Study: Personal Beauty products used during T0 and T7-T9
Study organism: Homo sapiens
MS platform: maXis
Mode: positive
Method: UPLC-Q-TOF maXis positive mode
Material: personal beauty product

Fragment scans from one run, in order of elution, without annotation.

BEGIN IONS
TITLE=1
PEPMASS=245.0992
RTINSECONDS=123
245.102 100
222.937 11
221.952 10
153.122 9
209.106 9
228.158 9
220.994 9
226.277 9
133.096 8
188.895 8
223.065 7
155.201 5
80.000 4
224.829 1
END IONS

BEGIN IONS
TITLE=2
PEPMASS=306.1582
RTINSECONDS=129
259.121 100
200.179 94
282.030 78
260.977 77
304.131 73
306.160 70
261.144 67
161.063 66
261.051 58
245.089 56
END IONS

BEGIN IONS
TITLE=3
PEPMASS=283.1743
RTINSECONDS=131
89.059 100
267.144 90
250.141 65
151.105 55
239.146 50
159.111 49
155.179 48
177.117 48
265.169 48
185.162 46
241.161 46
169.194 45
225.037 45
281.133 44
133.080 40
191.178 40
225.261 38
267.177 30
166.982 25
END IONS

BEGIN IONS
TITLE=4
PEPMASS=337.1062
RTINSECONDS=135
337.106 100
314.335 41
194.987 38
301.174 37
219.165 30
212.046 30
331.072 30
157.977 26
189.059 13
END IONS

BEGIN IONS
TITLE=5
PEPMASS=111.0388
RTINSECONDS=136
97.027 100
96.971 52
87.004 51
88.021 46
90.128 45
91.025 43
102.029 38
96.009 37
100.096 31
108.954 25
101.111 21
END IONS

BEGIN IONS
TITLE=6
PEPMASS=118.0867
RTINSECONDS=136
118.086 100
96.016 57
END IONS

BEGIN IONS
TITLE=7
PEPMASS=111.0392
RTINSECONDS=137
97.025 100
99.011 80
79.017 46
96.006 38
87.005 21
88.019 12
83.057 12
END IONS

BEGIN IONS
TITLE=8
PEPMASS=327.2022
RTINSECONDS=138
327.205 100
133.088 50
269.127 46
283.173 46
239.146 42
82.042 37
95.089 37
267.122 37
325.138 37
245.042 36
311.167 32
177.115 31
268.267 31
224.155 29
250.106 29
325.278 29
310.068 21
END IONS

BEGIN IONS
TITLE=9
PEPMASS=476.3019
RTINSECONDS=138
459.280 100
476.307 72
133.084 58
89.059 55
125.029 47
283.183 47
232.082 42
219.115 41
341.789 37
358.133 36
453.135 36
474.195 33
399.453 26
452.200 25
460.273 24
391.180 22
208.090 6
END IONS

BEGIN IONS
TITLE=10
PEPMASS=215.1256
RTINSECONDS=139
215.123 100
117.071 38
160.997 31
153.100 31
161.134 30
157.086 27
129.945 9
136.061 7
END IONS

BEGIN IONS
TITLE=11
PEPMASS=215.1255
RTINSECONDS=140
215.125 100
193.118 19
162.109 15
182.121 14
129.069 14
128.981 14
196.916 5
END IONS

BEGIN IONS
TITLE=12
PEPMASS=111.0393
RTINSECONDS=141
87.002 100
99.015 98
108.014 60
79.001 51
102.033 50
91.031 49
96.010 43
END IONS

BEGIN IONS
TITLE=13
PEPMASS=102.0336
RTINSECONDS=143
79.017 100
88.023 42
97.023 36
END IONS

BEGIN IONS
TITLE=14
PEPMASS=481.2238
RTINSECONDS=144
434.992 100
187.894 92
191.030 90
327.325 90
449.199 83
173.150 80
339.067 75
434.134 72
344.972 58
479.179 57
331.224 55
252.056 40
END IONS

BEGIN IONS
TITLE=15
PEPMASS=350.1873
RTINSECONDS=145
350.186 100
184.984 48
308.931 43
131.067 37
87.045 35
348.370 34
84.960 33
195.124 33
235.172 32
133.086 29
249.054 29
332.289 26
312.003 25
316.093 25
334.118 24
331.130 22
309.203 18
329.169 18
305.207 17
345.796 14
220.208 4
END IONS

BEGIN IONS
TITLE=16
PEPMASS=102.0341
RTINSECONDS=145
88.023 100
79.015 55
100.031 47
END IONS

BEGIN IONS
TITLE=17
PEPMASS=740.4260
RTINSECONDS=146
153.056 100
740.424 74
348.173 47
215.090 46
480.253 36
251.059 36
133.088 34
689.097 34
303.145 33
347.172 33
365.176 33
612.184 32
579.690 32
609.908 31
263.146 30
197.078 30
479.263 28
572.832 28
131.083 27
277.094 27
171.063 27
273.130 27
END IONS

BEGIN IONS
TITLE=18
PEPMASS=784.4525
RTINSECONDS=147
784.458 100
479.245 68
222.151 48
133.084 46
137.065 45
700.047 42
303.151 42
523.284 42
134.086 41
285.147 41
330.747 41
223.094 40
197.075 36
435.212 36
480.253 35
566.100 35
683.072 35
241.099 35
567.312 32
607.902 32
186.086 30
598.347 30
END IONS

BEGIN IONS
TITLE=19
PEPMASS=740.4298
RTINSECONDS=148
740.424 100
391.193 75
347.164 73
523.282 68
414.904 64
371.242 60
392.189 59
153.055 56
177.109 54
691.376 53
738.280 53
133.084 50
708.393 50
479.266 49
303.146 48
329.157 48
660.147 46
259.115 44
286.131 44
724.388 43
229.120 42
635.355 42
END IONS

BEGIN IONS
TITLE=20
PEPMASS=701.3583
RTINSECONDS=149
701.356 100
377.072 21
698.166 19
450.929 19
371.165 16
333.127 15
699.416 15
549.881 15
428.132 13
498.153 13
653.305 13
219.083 12
673.380 12
581.003 12
689.405 11
525.237 10
627.711 9
393.188 9
417.074 8
319.147 7
651.573 5
637.999 5
END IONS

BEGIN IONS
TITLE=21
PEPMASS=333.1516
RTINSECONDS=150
333.149 100
313.198 20
149.059 19
97.989 18
331.210 18
105.031 17
315.216 16
303.178 16
157.011 16
266.910 15
275.052 15
291.089 14
315.115 13
243.128 10
END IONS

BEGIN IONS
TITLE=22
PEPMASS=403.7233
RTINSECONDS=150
133.084 100
379.190 84
173.077 72
151.100 69
261.133 65
176.966 52
327.207 41
319.247 40
239.149 40
135.987 39
178.113 36
164.967 36
179.072 36
224.981 36
251.078 36
297.154 35
365.154 35
179.120 33
305.155 33
381.959 33
385.201 33
113.057 32
END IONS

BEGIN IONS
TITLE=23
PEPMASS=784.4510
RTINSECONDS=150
784.455 100
435.225 88
568.311 79
735.414 79
523.267 72
391.195 71
392.210 54
479.245 54
649.823 54
197.079 53
89.063 51
347.162 51
479.853 46
215.090 46
259.115 46
524.275 46
185.089 43
567.296 40
342.970 38
526.732 37
375.186 36
419.069 36
END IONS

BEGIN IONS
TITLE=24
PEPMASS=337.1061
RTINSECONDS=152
337.101 100
131.144 46
320.288 38
322.166 38
153.053 37
135.071 36
278.893 34
278.011 34
294.211 34
253.095 33
283.183 33
158.973 30
249.154 28
250.081 21
248.092 17
316.192 16
END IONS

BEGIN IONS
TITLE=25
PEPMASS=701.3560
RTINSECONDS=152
701.359 100
197.016 23
519.217 21
653.223 21
285.177 15
447.894 15
597.842 15
658.110 15
615.489 14
504.773 14
334.670 13
668.704 13
637.180 13
457.942 12
372.848 11
471.934 11
205.012 11
391.034 11
524.289 10
555.686 10
340.841 10
603.137 10
END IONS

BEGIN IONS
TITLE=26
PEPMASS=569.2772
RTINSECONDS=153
569.281 100
537.250 17
376.211 14
548.492 14
523.070 14
238.126 11
305.113 11
439.711 10
288.142 10
524.098 9
292.971 9
453.935 3
528.549 3
END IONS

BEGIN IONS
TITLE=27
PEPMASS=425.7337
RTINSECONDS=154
173.074 100
349.184 82
305.154 77
373.182 75
144.079 69
229.099 61
393.226 61
370.690 58
401.204 57
218.077 57
261.133 56
331.210 53
383.701 52
218.107 51
133.094 50
217.107 50
283.182 48
315.227 47
111.045 46
251.122 45
123.016 44
153.056 44
END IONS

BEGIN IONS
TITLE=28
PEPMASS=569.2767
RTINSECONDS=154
569.278 100
536.992 19
317.182 18
491.198 17
212.897 16
335.016 16
123.078 15
156.996 15
193.121 15
540.494 15
331.228 15
417.012 14
133.157 14
346.828 14
567.250 13
355.054 13
566.360 12
318.841 12
408.177 12
549.312 11
428.922 11
357.245 10
END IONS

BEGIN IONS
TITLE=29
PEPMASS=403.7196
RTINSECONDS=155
133.087 100
217.105 87
215.087 82
195.121 80
239.149 80
262.131 80
109.027 79
305.158 62
89.068 57
183.082 55
380.201 55
261.131 53
350.186 52
388.247 50
238.126 50
135.047 49
171.066 48
178.116 47
348.173 47
303.147 46
89.057 45
129.051 45
END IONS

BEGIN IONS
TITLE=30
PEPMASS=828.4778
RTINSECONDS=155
828.479 100
435.221 51
347.179 47
479.241 46
99.047 44
171.071 43
518.103 41
125.062 40
781.442 38
329.157 38
243.125 34
285.140 34
825.990 34
90.060 33
385.815 31
153.053 30
391.194 30
247.925 29
392.194 27
461.224 26
463.048 26
109.025 26
END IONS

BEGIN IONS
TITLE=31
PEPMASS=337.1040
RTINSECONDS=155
337.107 100
242.927 28
181.081 25
247.140 25
329.114 24
237.066 22
295.792 21
302.158 21
320.897 17
314.878 11
109.025 8
END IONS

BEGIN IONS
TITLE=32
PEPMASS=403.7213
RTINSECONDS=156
379.196 100
133.085 93
373.182 80
125.061 78
239.154 75
261.132 65
391.200 64
349.188 62
347.180 60
129.051 59
217.104 58
208.095 55
147.106 54
89.060 50
113.059 49
153.056 49
324.898 46
343.216 46
350.194 46
139.086 45
317.158 45
371.227 45
END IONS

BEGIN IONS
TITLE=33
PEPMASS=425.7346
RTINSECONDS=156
283.175 100
347.166 82
401.209 77
261.137 61
217.099 60
349.182 58
261.145 57
241.104 56
151.095 54
393.212 52
373.186 52
133.085 48
90.058 48
173.079 41
284.160 39
295.139 39
125.065 39
401.163 39
161.085 38
101.057 36
229.111 36
239.143 36
END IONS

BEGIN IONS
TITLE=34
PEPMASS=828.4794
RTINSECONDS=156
109.032 100
828.474 95
779.430 83
523.267 74
435.227 71
479.246 54
180.069 52
177.113 50
373.217 48
109.068 47
133.086 46
131.069 43
285.131 43
290.926 43
481.880 43
481.243 43
741.795 43
247.125 42
568.387 42
99.045 41
373.175 39
568.297 38
END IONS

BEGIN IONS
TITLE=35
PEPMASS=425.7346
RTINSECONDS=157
261.130 100
133.087 76
217.107 73
305.153 68
283.178 68
97.033 64
262.141 58
211.091 55
391.182 53
349.178 52
195.124 49
141.050 47
89.058 45
251.088 45
311.873 45
107.074 44
285.130 44
409.194 43
403.212 43
243.125 42
303.146 42
251.123 41
END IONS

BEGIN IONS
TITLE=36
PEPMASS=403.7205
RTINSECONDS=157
305.160 100
133.085 87
283.182 67
195.119 66
379.196 66
217.107 60
121.062 53
251.164 49
125.058 44
370.193 44
113.070 43
151.098 42
250.106 42
229.102 41
109.032 41
175.096 41
174.011 40
329.173 39
173.078 38
107.070 37
124.098 37
261.135 37
END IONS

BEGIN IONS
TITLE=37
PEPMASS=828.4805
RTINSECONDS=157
828.477 100
133.087 72
391.197 69
523.281 68
303.150 58
479.248 52
568.302 52
197.077 42
109.066 42
241.125 42
693.786 39
135.042 36
185.078 36
390.932 36
655.381 36
518.035 35
109.025 34
603.972 33
687.642 33
177.114 32
436.223 32
329.144 32
END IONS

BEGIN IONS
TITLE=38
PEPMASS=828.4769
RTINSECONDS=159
828.478 100
435.226 84
479.239 57
567.313 44
177.109 38
391.198 32
352.038 31
347.173 31
606.344 28
674.273 28
392.261 27
668.164 27
480.256 26
285.153 24
349.168 24
405.218 24
825.957 24
373.202 22
524.279 22
611.322 22
272.152 22
392.206 22
END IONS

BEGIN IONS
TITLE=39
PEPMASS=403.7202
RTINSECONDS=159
89.059 100
379.195 69
173.074 67
305.154 66
327.198 65
391.193 60
239.155 58
196.110 54
217.106 49
153.055 47
349.178 47
231.120 39
129.051 38
177.108 38
283.176 38
109.026 37
182.067 37
365.663 37
368.703 36
373.182 36
133.087 34
287.211 34
END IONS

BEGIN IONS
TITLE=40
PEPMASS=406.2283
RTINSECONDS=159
195.120 100
151.095 66
125.056 63
177.110 57
133.086 54
187.099 46
334.114 46
211.086 40
285.135 40
327.201 40
262.186 39
129.053 35
181.093 34
381.105 34
259.115 33
371.104 33
403.698 33
89.063 33
261.130 33
347.165 33
390.213 33
245.107 32
END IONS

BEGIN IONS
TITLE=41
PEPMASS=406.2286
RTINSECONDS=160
133.089 100
305.161 85
284.148 84
197.080 79
195.126 65
151.098 64
239.153 55
181.095 53
347.171 51
293.162 44
379.197 42
306.162 42
130.056 40
163.100 40
372.204 39
364.098 38
153.105 37
153.054 37
286.138 36
330.179 34
393.195 34
103.072 34
END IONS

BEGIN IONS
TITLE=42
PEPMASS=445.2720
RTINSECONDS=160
133.087 100
153.054 61
435.223 54
239.148 53
349.182 53
303.139 51
347.174 51
261.132 47
283.173 47
393.202 43
305.152 41
195.128 39
429.229 37
144.994 36
180.996 36
185.077 35
230.929 35
391.198 35
420.746 35
111.041 33
423.216 33
110.034 32
END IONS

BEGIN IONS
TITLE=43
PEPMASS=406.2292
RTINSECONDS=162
305.151 100
261.126 79
217.101 77
283.179 71
239.148 70
347.174 68
391.186 62
317.166 56
195.146 54
307.186 51
111.041 51
153.054 49
207.093 48
209.117 46
133.088 45
390.726 45
273.134 43
96.873 42
241.105 42
195.127 41
363.158 41
158.089 40
END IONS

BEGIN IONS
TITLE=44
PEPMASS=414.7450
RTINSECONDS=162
255.065 100
391.196 50
133.085 48
283.181 41
177.110 40
168.123 38
87.047 36
153.056 33
355.201 32
199.076 31
349.198 29
125.018 28
261.135 28
390.724 27
89.060 26
129.053 26
97.025 26
256.061 25
389.192 25
235.105 24
347.161 24
399.219 24
END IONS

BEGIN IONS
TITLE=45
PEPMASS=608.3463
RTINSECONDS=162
303.150 100
559.302 90
479.251 73
133.086 69
153.053 56
407.177 54
457.049 54
233.094 53
287.906 51
260.120 50
347.191 50
550.370 50
391.211 49
127.038 48
259.121 48
175.093 48
171.081 46
348.180 46
215.092 45
217.104 45
527.279 45
195.124 44
END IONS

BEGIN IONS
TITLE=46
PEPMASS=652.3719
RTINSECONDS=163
652.369 100
133.084 60
603.317 48
177.109 40
219.121 37
604.319 35
635.435 31
304.146 30
239.146 30
205.109 28
259.122 28
134.090 27
579.350 27
318.164 25
604.349 24
511.113 23
631.367 23
99.045 23
217.110 23
435.221 23
303.168 22
391.201 22
END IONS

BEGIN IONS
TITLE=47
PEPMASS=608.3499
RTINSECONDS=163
591.355 100
215.096 57
559.301 57
523.267 52
111.045 50
152.967 48
531.616 44
109.025 42
89.062 41
317.168 40
185.084 40
304.146 40
605.669 40
303.144 38
171.062 38
259.115 37
364.019 37
573.303 37
309.140 36
451.119 36
485.294 36
347.169 36
END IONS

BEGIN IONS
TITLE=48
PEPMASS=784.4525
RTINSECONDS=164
784.450 100
391.193 61
285.134 58
479.245 47
435.225 40
303.141 38
133.087 30
241.107 29
347.167 28
567.308 26
735.393 26
153.053 25
523.269 25
177.121 21
329.166 18
197.078 16
111.043 16
573.846 15
736.416 15
322.145 15
608.623 15
151.126 15
END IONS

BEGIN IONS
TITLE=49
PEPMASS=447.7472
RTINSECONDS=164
133.084 100
217.104 93
195.124 86
261.130 64
305.156 62
154.059 61
125.059 51
423.723 51
393.202 50
241.109 48
177.111 46
391.197 46
262.136 43
423.215 40
349.181 39
283.174 37
328.207 35
173.077 35
123.045 34
143.074 34
421.756 32
160.058 30
END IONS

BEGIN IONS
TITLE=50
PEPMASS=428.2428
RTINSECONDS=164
151.095 100
89.061 98
239.149 84
177.113 57
391.202 54
195.127 53
283.177 49
327.200 47
221.139 46
349.179 43
125.061 41
92.934 38
317.831 38
95.050 37
133.087 36
141.062 36
265.163 36
88.049 36
425.704 36
295.143 35
317.161 35
152.076 34
END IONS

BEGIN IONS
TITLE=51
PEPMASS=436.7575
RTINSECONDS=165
239.148 100
89.059 95
133.086 86
391.203 68
435.219 66
349.180 56
327.202 49
317.176 47
261.130 44
301.202 39
173.082 38
423.664 38
330.021 37
124.095 35
374.197 35
207.144 34
217.108 33
354.707 33
175.094 33
109.033 32
185.078 32
305.176 32
END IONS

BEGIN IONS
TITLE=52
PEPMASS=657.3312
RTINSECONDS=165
657.332 100
625.308 6
527.179 5
654.423 4
626.312 4
241.102 4
604.358 4
107.919 3
334.809 3
224.799 3
348.184 3
429.198 3
545.986 3
436.224 3
395.204 3
655.310 3
367.036 3
435.096 3
233.073 3
551.206 3
652.233 3
615.908 3
END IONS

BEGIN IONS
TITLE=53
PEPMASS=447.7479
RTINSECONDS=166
217.106 100
349.183 99
261.131 89
153.057 84
305.161 83
109.029 79
195.125 72
393.209 62
327.198 61
151.097 57
423.222 52
173.077 50
239.150 45
413.173 44
306.158 43
271.162 42
283.177 39
133.086 34
422.210 34
262.138 34
177.109 33
420.738 33
END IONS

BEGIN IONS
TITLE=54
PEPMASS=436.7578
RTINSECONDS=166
239.150 100
153.050 94
391.201 87
133.086 83
412.232 67
329.162 65
435.223 65
89.076 62
283.174 62
261.130 58
249.132 53
425.651 53
153.093 52
301.208 52
117.059 50
284.196 50
151.097 50
349.176 50
414.188 49
422.662 49
374.201 48
229.099 47
END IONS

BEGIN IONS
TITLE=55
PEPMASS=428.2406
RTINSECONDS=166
195.122 100
133.085 86
217.103 82
153.053 61
393.206 58
239.149 53
197.081 52
261.141 52
171.066 51
347.164 51
285.132 49
109.028 48
89.061 47
151.100 40
391.205 40
177.108 40
283.178 40
284.160 38
177.130 36
131.076 34
229.108 34
348.674 33
END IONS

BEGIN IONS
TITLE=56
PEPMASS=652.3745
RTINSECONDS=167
652.376 100
603.319 79
391.200 74
89.060 69
260.131 65
347.168 63
435.217 62
303.136 58
567.303 56
604.318 54
153.055 51
283.171 49
185.087 47
197.083 46
488.079 44
608.108 44
88.045 44
479.278 43
285.129 42
590.172 42
605.339 42
239.145 41
END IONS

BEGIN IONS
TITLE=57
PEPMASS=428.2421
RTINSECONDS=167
425.704 100
89.058 90
195.122 89
133.086 80
217.103 77
261.131 71
350.194 56
177.114 50
97.043 44
259.118 43
283.177 42
327.198 41
347.176 41
391.203 41
303.141 39
87.047 36
239.153 35
134.088 33
359.261 33
305.153 32
201.049 32
284.871 32
END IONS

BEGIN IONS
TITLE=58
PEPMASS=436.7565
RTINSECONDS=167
239.147 100
195.122 85
435.211 85
217.102 82
327.201 81
153.057 75
347.168 63
133.083 62
151.095 59
300.201 47
391.192 45
212.147 45
285.170 45
283.175 42
349.185 40
372.231 39
412.234 38
221.137 37
240.125 36
87.041 35
412.741 35
385.132 35
END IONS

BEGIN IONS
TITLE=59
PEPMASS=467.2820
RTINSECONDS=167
261.128 100
349.183 82
195.121 81
229.111 70
442.757 63
197.079 62
445.235 58
393.201 57
435.220 56
153.051 55
177.115 54
329.157 54
241.110 52
89.058 51
133.087 51
109.035 49
304.159 49
465.229 49
285.133 48
453.220 47
305.165 46
213.037 45
END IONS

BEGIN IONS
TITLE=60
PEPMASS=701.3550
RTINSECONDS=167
701.354 100
578.642 6
347.095 5
273.176 5
133.086 5
347.165 5
433.211 5
109.029 5
225.040 5
527.015 5
607.294 5
343.176 4
669.337 4
698.512 4
301.122 4
698.449 4
699.206 4
699.348 4
206.090 4
261.135 4
593.766 4
601.318 4
END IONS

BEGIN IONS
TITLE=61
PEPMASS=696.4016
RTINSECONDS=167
696.401 100
647.346 91
347.166 71
391.194 57
303.144 43
109.026 42
241.109 41
133.086 39
435.221 38
283.173 38
348.170 38
479.254 35
679.373 32
185.076 31
241.158 29
486.013 29
141.063 28
680.378 28
374.983 27
392.196 26
151.097 26
177.114 26
END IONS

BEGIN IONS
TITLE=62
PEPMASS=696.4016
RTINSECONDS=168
696.401 100
647.351 34
303.145 31
391.199 23
347.171 19
435.222 16
185.079 14
197.080 13
259.119 13
436.223 12
648.346 11
171.063 11
177.109 11
195.122 10
241.109 9
78.978 9
649.366 9
523.282 8
194.056 8
89.058 7
223.103 7
680.384 7
END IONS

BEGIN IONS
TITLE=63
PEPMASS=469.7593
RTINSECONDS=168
153.056 100
239.150 87
109.026 65
133.086 65
283.172 65
443.277 62
217.104 56
89.060 52
305.159 51
215.096 49
391.204 49
317.158 44
261.131 43
212.144 40
125.062 39
445.235 39
84.039 37
303.171 37
437.233 37
443.247 37
205.101 35
387.211 34
END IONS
